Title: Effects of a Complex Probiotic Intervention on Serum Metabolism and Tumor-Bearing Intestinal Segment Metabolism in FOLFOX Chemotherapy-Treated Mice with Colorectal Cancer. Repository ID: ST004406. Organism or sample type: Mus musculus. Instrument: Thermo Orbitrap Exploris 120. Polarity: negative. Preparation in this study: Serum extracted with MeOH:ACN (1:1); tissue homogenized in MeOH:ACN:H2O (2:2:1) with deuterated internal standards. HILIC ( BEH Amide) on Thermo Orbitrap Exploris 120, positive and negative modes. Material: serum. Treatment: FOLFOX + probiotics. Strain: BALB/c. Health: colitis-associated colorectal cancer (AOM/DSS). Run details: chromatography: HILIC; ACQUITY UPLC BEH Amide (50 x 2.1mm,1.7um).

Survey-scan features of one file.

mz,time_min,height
91.174,1.15,1.0e5
88.059,1.15,9.9e4
110.898,1.16,1.5e6
134.894,1.16,1.4e6
96.922,1.16,4.6e5
165.836,1.16,2.7e5
112.895,1.16,2.6e5
144.869,1.16,1.8e5
793.616,1.16,1.5e5
291.074,1.16,1.1e5
806.543,1.16,7.2e4
146.866,1.17,1.8e5
97.965,1.18,1.7e5
227.011,1.18,9.8e4
167.833,1.19,8.7e4
693.332,1.20,2.9e5
692.667,1.20,2.8e5
328.483,1.20,2.2e5
198.953,1.20,1.9e5
1054.339,1.20,1.2e5
308.072,1.21,1.3e6
312.225,1.21,6.5e5
193.978,1.21,5.3e5
229.011,1.21,2.9e5
871.341,1.21,2.5e5
174.012,1.21,2.1e5
515.991,1.21,2.1e5
803.332,1.21,2.1e5
214.995,1.21,2.0e5
330.480,1.21,1.9e5
162.842,1.21,1.5e5
160.024,1.21,1.5e5
385.026,1.21,1.4e5
357.980,1.21,1.1e5
245.077,1.22,1.4e6
259.021,1.22,7.5e5
195.975,1.22,7.1e5
223.996,1.22,7.0e5
371.075,1.22,5.7e5
835.339,1.22,3.7e5
